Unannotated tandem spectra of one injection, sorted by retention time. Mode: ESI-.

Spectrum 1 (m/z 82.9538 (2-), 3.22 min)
{"mz": [52.5655, 55.4243, 63.4161, 66.9587, 76.8834, 78.6840, 80.0999, 82.9539, 88.3914, 100.4492, 101.9099], "i": [1, 1, 1, 4, 1, 1, 1, 100, 1, 1, 1]}

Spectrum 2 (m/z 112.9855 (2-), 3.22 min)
{"mz": [68.9953, 81.9529, 82.9606, 82.9869, 84.4802, 86.2047, 97.9482, 98.8916, 115.8742, 118.4120, 124.7728, 133.3606], "i": [100, 55, 7, 4, 4, 4, 19, 5, 4, 5, 4, 4]}

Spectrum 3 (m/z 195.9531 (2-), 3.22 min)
{"mz": [61.9878, 63.4123, 79.9570, 91.6326, 110.9758, 155.9418, 160.8423, 168.0533, 181.5744], "i": [8, 5, 4, 4, 100, 4, 31, 4, 4]}

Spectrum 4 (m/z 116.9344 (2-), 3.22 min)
{"mz": [99.9258, 116.9346], "i": [55, 100]}

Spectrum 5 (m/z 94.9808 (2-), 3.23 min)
{"mz": [55.7941, 60.2725, 69.0582, 79.9571, 82.0672, 86.7876, 89.1334, 91.6321, 94.9808, 111.4199], "i": [2, 1, 2, 32, 1, 2, 2, 3, 100, 2]}

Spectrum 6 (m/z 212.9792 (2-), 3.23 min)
{"mz": [64.9951, 74.7037, 85.8654, 88.8687, 93.0247, 96.9601, 98.2135, 101.9663, 103.2737, 128.4332, 150.9212, 153.1278, 162.1305, 219.2569], "i": [5, 5, 5, 5, 5, 100, 5, 5, 5, 5, 11, 5, 5, 5]}

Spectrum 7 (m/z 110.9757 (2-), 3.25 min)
{"mz": [79.9571, 80.9649, 95.9522, 110.9758], "i": [9, 2, 2, 100]}

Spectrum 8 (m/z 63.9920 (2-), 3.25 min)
{"mz": [63.9921], "i": [100]}

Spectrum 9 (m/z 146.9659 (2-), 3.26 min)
{"mz": [61.9878], "i": [100]}

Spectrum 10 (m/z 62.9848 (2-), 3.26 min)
{"mz": [62.9849, 62.9921], "i": [100, 33]}

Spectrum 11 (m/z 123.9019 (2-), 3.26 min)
{"mz": [57.8243, 69.9903, 71.0674, 91.6331, 102.0854, 106.6655, 107.0801, 111.3056, 113.0454, 114.0514, 116.9084, 117.7438, 121.4586, 123.9021], "i": [1, 1, 1, 2, 1, 1, 1, 1, 1, 1, 1, 1, 1, 100]}

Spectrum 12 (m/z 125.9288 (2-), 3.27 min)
{"mz": [57.1856, 70.7281, 73.8842, 80.9954, 81.8191, 85.2786, 87.9294, 89.6379, 125.9289, 130.4453], "i": [2, 2, 2, 2, 2, 2, 2, 2, 100, 2]}

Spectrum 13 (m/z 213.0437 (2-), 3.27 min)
{"mz": [82.3890, 91.6324, 96.9601, 111.4296, 121.8452, 150.6127, 150.9215, 157.4768, 160.3345, 160.4252, 189.7797, 195.5623, 213.0439, 220.0019], "i": [2, 5, 44, 2, 3, 3, 2, 2, 3, 3, 3, 2, 100, 3]}

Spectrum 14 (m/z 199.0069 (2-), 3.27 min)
{"mz": [51.8138, 62.7211, 62.9127, 73.4779, 80.4548, 93.4619, 96.0374, 104.9513, 109.9542, 120.2339, 135.0451, 177.9932, 194.3509, 199.0072], "i": [3, 3, 3, 3, 3, 3, 3, 3, 3, 3, 13, 3, 4, 100]}

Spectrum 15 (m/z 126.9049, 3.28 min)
{"mz": [50.9516, 57.9111, 69.9357, 119.9143, 126.9051], "i": [3, 3, 3, 3, 100]}

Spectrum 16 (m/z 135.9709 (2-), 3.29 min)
{"mz": [80.9649, 105.0485, 105.9604, 109.9420, 111.0620, 135.9711, 150.4157], "i": [6, 1, 2, 3, 1, 100, 1]}

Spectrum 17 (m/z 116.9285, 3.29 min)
{"mz": [73.0291, 99.9258, 116.9285], "i": [1, 11, 100]}

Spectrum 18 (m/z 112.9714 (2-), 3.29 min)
{"mz": [58.4239, 62.6536, 66.8545, 68.9953, 81.9529, 81.9549, 82.9607, 85.6304, 87.3415, 93.6363, 97.9480, 101.4738, 112.9716, 122.9912], "i": [1, 1, 1, 10, 8, 1, 1, 1, 1, 1, 1, 1, 100, 1]}

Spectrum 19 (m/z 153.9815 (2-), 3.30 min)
{"mz": [80.9649, 153.9818], "i": [100, 24]}

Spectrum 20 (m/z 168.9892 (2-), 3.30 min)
{"mz": [63.0742, 65.0413, 78.6585, 79.5501, 95.3416, 120.1467, 129.8732, 135.4091, 141.5300, 152.2394, 154.6186, 158.1100, 159.4456, 168.9895], "i": [7, 6, 7, 6, 7, 7, 6, 7, 6, 6, 7, 6, 8, 100]}

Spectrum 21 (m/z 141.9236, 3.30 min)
{"mz": [91.6326, 99.9258, 109.9339, 141.9238], "i": [4, 100, 85, 48]}

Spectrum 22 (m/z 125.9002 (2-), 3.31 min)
{"mz": [53.2359, 54.7332, 57.7362, 59.4634, 60.1334, 61.5408, 61.9651, 66.7240, 104.2009, 112.9734, 122.4338, 125.9000, 127.8317, 132.0398], "i": [1, 1, 1, 1, 1, 1, 1, 1, 1, 1, 1, 100, 1, 1]}

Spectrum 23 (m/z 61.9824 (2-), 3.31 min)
{"mz": [61.9878], "i": [100]}

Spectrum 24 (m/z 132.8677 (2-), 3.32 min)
{"mz": [57.1243, 60.6163, 66.2057, 66.6995, 70.4433, 79.5044, 88.9912, 89.7633, 90.2919, 101.7906, 112.3941, 132.8679, 149.2613, 153.1538], "i": [3, 3, 4, 3, 3, 3, 4, 3, 3, 3, 4, 100, 4, 3]}

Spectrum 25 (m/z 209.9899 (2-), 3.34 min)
{"mz": [80.9649, 128.0176, 133.9917, 209.9901], "i": [100, 11, 17, 78]}

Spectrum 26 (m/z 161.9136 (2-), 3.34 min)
{"mz": [115.9207, 161.9138], "i": [100, 40]}

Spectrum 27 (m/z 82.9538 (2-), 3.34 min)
{"mz": [51.1575, 52.9026, 54.2518, 66.9587, 70.2095, 72.6190, 75.8568, 77.4320, 79.8132, 79.8470, 82.9539, 94.0852, 102.6720], "i": [1, 1, 1, 5, 1, 1, 1, 1, 1, 1, 100, 1, 1]}

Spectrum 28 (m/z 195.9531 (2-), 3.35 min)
{"mz": [61.9878, 110.9758, 160.8425], "i": [5, 100, 27]}

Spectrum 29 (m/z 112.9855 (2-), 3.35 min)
{"mz": [66.0841, 68.9953, 81.9529, 97.1811, 97.9482, 105.2135, 108.8039, 110.0221, 129.2599, 130.5799], "i": [4, 100, 50, 5, 10, 4, 5, 5, 5, 5]}

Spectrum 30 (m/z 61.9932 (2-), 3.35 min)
{"mz": [61.9878], "i": [100]}

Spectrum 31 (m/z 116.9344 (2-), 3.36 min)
{"mz": [99.9258, 116.9345], "i": [54, 100]}

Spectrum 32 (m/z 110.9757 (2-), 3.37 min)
{"mz": [79.9571, 80.9649, 95.9522, 110.9758], "i": [9, 1, 2, 100]}

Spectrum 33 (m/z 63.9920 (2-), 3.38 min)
{"mz": [63.9921], "i": [100]}

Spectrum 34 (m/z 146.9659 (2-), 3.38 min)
{"mz": [61.9878], "i": [100]}

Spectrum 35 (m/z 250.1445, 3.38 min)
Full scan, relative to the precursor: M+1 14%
{"mz": [250.1449], "i": [100]}

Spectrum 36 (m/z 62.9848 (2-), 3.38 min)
{"mz": [62.9849, 62.9920], "i": [100, 32]}

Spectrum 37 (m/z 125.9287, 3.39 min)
{"mz": [54.9352, 62.0895, 66.9762, 89.9966, 125.9289], "i": [1, 2, 2, 2, 100]}

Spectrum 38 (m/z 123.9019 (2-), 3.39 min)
{"mz": [50.9535, 57.2868, 67.3002, 68.6421, 70.1262, 73.3231, 75.7553, 85.1101, 92.8153, 108.4211, 110.6913, 115.9254, 123.9021, 130.0776], "i": [1, 1, 1, 1, 1, 1, 1, 1, 1, 1, 1, 1, 100, 1]}

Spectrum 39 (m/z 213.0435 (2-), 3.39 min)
{"mz": [70.4122, 91.0496, 91.6316, 91.6341, 96.9601, 136.4478, 150.9211, 162.5782, 169.0846, 170.6495, 178.6235, 198.3288, 213.0439, 233.8763], "i": [3, 3, 4, 6, 49, 3, 4, 3, 3, 4, 3, 3, 100, 3]}

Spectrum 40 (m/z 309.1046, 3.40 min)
{"mz": [57.0340, 60.9311, 73.9064, 77.8824, 161.0245, 162.0279, 163.0292, 206.9408, 250.0636, 251.0673, 252.0692, 268.0186, 276.9852, 309.1043], "i": [25, 5, 7, 5, 56, 81, 45, 6, 10, 12, 73, 6, 6, 100]}

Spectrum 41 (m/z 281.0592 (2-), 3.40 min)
{"mz": [79.2080, 84.3607, 96.9601, 110.9756, 152.6628, 166.7077, 215.1790, 222.7023, 257.8215, 281.0595, 323.2508, 362.9794, 385.3361, 550.1000], "i": [27, 28, 33, 35, 27, 28, 30, 29, 29, 100, 29, 34, 29, 34]}

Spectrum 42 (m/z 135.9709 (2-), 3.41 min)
{"mz": [66.5093, 73.3794, 79.9570, 80.9649, 82.3252, 95.7931, 105.9604, 109.5071, 109.9419, 118.0612, 124.3174, 130.6940, 135.9711, 148.0103], "i": [1, 1, 1, 6, 1, 1, 3, 1, 1, 1, 1, 1, 100, 1]}

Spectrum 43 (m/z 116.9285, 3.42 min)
{"mz": [99.9258, 116.9286], "i": [11, 100]}

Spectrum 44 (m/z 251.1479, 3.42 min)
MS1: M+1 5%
{"mz": [199.7781, 235.1559, 251.1483], "i": [1, 1, 100]}

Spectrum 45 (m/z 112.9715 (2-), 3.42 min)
{"mz": [68.9953, 70.1110, 71.7757, 81.9529, 82.9607, 86.2159, 87.2486, 91.6330, 96.6820, 96.9543, 96.9575, 97.9481, 111.3251, 112.9716], "i": [20, 1, 1, 9, 2, 1, 1, 1, 1, 1, 1, 2, 1, 100]}

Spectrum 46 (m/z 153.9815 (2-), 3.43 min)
{"mz": [79.9571, 80.9649, 153.9817], "i": [6, 100, 22]}

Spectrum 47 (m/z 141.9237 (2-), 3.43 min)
{"mz": [86.6171, 89.3251, 91.6331, 99.9258, 109.3734, 109.9339, 136.8277, 141.9239, 152.7217], "i": [4, 4, 7, 100, 4, 62, 5, 35, 4]}

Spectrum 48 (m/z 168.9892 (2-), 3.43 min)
{"mz": [51.0183, 63.9039, 67.8648, 71.3165, 74.2964, 74.8873, 81.9499, 84.0565, 92.5176, 126.7334, 128.7918, 136.3538, 141.6072, 168.9894], "i": [7, 6, 7, 7, 8, 8, 7, 7, 9, 7, 8, 8, 8, 100]}

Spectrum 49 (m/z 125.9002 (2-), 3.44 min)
{"mz": [51.8344, 54.1211, 54.3394, 77.2432, 83.2301, 88.1681, 88.3145, 95.5804, 97.3854, 115.6900, 125.9000], "i": [1, 1, 1, 1, 1, 1, 2, 1, 1, 1, 100]}

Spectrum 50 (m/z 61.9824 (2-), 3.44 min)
{"mz": [61.9878], "i": [100]}

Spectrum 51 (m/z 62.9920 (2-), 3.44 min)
{"mz": [62.9849, 62.9920], "i": [100, 33]}

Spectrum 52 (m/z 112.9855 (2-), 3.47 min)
{"mz": [52.7272, 64.2609, 68.9953, 69.0934, 81.9530, 83.5750, 93.3188, 97.9481, 103.7781, 126.7356], "i": [4, 4, 100, 4, 36, 4, 5, 10, 5, 5]}

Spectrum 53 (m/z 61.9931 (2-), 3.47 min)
{"mz": [61.9878], "i": [100]}

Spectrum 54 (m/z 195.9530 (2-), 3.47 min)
{"mz": [61.9878, 110.9758, 160.8426], "i": [11, 100, 23]}

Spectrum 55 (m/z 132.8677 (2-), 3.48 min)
{"mz": [60.0119, 60.1237, 61.3527, 65.1831, 95.7001, 100.6752, 102.3451, 109.1479, 119.4172, 122.7619, 124.3687, 132.8679, 141.5850, 152.1175], "i": [4, 4, 5, 4, 4, 4, 4, 4, 4, 4, 4, 100, 4, 4]}

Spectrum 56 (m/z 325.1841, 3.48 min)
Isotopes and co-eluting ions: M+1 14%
{"mz": [127.1562, 140.1388, 156.0032, 189.8032, 230.7464, 308.0217, 325.1843], "i": [3, 2, 3, 3, 3, 3, 100]}

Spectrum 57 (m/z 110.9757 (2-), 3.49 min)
{"mz": [79.9571, 80.9649, 95.9522, 110.9758], "i": [9, 2, 2, 100]}

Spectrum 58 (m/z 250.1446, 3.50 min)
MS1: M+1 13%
{"mz": [157.8630, 177.0782, 250.1449], "i": [1, 1, 100]}

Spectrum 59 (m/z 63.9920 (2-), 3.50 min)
{"mz": [63.9921], "i": [100]}

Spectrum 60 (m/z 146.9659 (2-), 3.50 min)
{"mz": [61.9878], "i": [100]}

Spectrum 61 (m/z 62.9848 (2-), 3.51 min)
{"mz": [62.9849, 62.9920], "i": [100, 31]}

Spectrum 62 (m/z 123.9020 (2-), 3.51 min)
{"mz": [51.7318, 54.2086, 59.0373, 62.9558, 63.8583, 69.9810, 70.2698, 74.1694, 91.6329, 100.8966, 117.7657, 123.9021, 139.3452, 144.5409], "i": [1, 1, 1, 1, 1, 1, 1, 1, 1, 1, 1, 100, 1, 1]}

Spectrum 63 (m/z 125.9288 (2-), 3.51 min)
{"mz": [59.4594, 73.5644, 75.7590, 77.6018, 85.8415, 93.1604, 95.8627, 114.1592, 121.4714, 125.9289, 129.1352, 132.0951, 137.8134, 141.8495], "i": [1, 1, 1, 1, 2, 1, 1, 2, 1, 100, 1, 1, 1, 2]}

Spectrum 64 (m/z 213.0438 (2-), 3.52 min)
{"mz": [61.1762, 80.3051, 91.6328, 93.1271, 96.9601, 106.2533, 111.8284, 130.3261, 140.4582, 169.8362, 192.6778, 193.8821, 196.2784, 213.0438], "i": [3, 3, 13, 3, 59, 4, 3, 3, 3, 4, 3, 3, 3, 100]}

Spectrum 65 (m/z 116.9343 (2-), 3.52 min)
{"mz": [99.9258, 116.9345], "i": [45, 100]}

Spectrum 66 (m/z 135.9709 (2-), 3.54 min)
{"mz": [80.9650, 105.9604, 109.9419, 135.9710], "i": [5, 3, 3, 100]}

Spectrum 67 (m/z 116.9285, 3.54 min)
{"mz": [73.0291, 99.9258, 116.9286], "i": [1, 12, 100]}

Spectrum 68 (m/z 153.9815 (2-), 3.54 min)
{"mz": [79.9570, 80.9649, 153.9816], "i": [6, 100, 24]}

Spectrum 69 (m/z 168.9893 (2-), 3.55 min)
{"mz": [54.5711, 55.4949, 67.0563, 77.9983, 83.4631, 87.4838, 90.9596, 105.0324, 109.2849, 112.1951, 121.3456, 127.4508, 130.0183, 168.9895], "i": [8, 8, 9, 9, 8, 8, 10, 9, 9, 9, 8, 9, 8, 100]}

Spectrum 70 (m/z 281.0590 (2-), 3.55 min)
{"mz": [91.6332, 141.3474, 148.8557, 156.6059, 163.5862, 209.5559, 247.5421, 262.5991, 281.0597, 360.0161, 377.6161, 417.8605, 503.5807, 541.0201], "i": [68, 50, 49, 57, 52, 52, 65, 66, 100, 54, 67, 71, 69, 59]}

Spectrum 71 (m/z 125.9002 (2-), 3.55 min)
{"mz": [57.0305, 57.3375, 60.9699, 64.8735, 67.0176, 68.7918, 69.9345, 76.0531, 125.8999], "i": [1, 1, 1, 1, 1, 1, 1, 1, 100]}

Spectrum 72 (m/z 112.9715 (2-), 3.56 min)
{"mz": [51.4707, 52.3193, 52.5593, 68.9953, 78.9170, 81.9529, 81.9613, 91.6337, 95.4964, 97.9480, 99.3029, 112.9716, 120.7800, 130.6383], "i": [1, 1, 1, 19, 1, 9, 1, 2, 1, 1, 1, 100, 1, 1]}

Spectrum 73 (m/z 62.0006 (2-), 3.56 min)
{"mz": [61.9878], "i": [100]}

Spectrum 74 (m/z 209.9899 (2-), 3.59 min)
{"mz": [80.9649, 102.0016, 128.0177, 133.9919, 209.9901], "i": [100, 4, 17, 23, 75]}

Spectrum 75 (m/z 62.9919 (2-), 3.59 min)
{"mz": [62.9849, 62.9920], "i": [100, 31]}

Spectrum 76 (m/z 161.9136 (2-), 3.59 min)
{"mz": [61.9878, 115.9207, 161.9136], "i": [4, 100, 30]}

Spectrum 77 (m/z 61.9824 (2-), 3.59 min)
{"mz": [61.9878], "i": [100]}

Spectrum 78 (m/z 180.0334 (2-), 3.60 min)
{"mz": [51.5259, 54.1009, 55.8073, 62.6042, 63.1630, 79.9570, 85.9173, 99.4296, 101.5437, 107.0921, 108.7211, 116.0717, 131.9951, 180.0337], "i": [6, 6, 6, 6, 6, 69, 6, 6, 6, 7, 6, 60, 6, 100]}

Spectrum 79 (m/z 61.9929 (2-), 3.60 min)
{"mz": [61.9878], "i": [100]}

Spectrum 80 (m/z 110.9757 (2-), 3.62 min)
{"mz": [79.9571, 80.9649, 95.9522, 110.9758], "i": [9, 1, 2, 100]}

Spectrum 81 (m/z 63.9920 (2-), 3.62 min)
{"mz": [63.9921], "i": [100]}

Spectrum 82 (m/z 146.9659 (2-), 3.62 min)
{"mz": [61.9878], "i": [100]}

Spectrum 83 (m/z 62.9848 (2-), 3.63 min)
{"mz": [62.9849, 62.9920], "i": [100, 32]}

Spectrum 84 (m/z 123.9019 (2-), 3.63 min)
{"mz": [51.5712, 55.0612, 65.8830, 74.8403, 74.8428, 77.7622, 119.1803, 123.9021, 127.9294, 130.3426, 133.2509, 141.6560], "i": [1, 1, 1, 1, 1, 1, 1, 100, 1, 1, 1, 1]}

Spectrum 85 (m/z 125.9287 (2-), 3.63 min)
{"mz": [55.6402, 56.3961, 63.7048, 68.3473, 73.1493, 80.6693, 81.0594, 91.6320, 91.6345, 102.6874, 115.6269, 122.9137, 125.9289, 134.1491], "i": [1, 1, 1, 2, 2, 2, 2, 6, 2, 2, 2, 2, 100, 2]}

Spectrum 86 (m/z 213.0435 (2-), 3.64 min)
{"mz": [59.1984, 74.7764, 91.6328, 92.6505, 96.9601, 107.1456, 117.2262, 140.7581, 150.8313, 167.2854, 186.5755, 213.0440, 220.5200, 231.0845], "i": [3, 4, 6, 3, 51, 3, 3, 3, 3, 3, 4, 100, 3, 4]}

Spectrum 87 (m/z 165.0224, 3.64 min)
{"mz": [59.9005, 79.9571, 101.0609, 121.0296, 133.9821, 149.0095, 165.0227], "i": [2, 44, 3, 7, 3, 34, 100]}

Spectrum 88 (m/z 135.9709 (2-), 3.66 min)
{"mz": [79.9571, 80.9649, 105.9604, 109.9420, 135.9711], "i": [1, 6, 2, 3, 100]}

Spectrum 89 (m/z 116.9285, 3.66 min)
{"mz": [73.0291, 99.9258, 116.9286], "i": [1, 10, 100]}

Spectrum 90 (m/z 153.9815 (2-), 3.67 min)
{"mz": [79.9571, 80.9649, 153.9816], "i": [6, 100, 24]}

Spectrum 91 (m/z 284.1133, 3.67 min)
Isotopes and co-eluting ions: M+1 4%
{"mz": [120.0006, 161.8762, 269.9756, 284.1139], "i": [2, 2, 2, 100]}

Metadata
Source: Mus musculus
MS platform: Thermo Exactive Plus Orbitrap
Study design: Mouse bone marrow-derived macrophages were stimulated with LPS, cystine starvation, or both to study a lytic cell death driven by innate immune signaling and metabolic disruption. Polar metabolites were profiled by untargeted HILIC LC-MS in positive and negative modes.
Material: bone marrow-derived macrophages
Time: 9 h
Method: HILIC, negative mode
Treatment: cystine starvation plus LPS
Genotype: wild type
Dataset: Innate immune and metabolic signaling retain damaged mitochondria at cell membranes for mitoxyperilysis
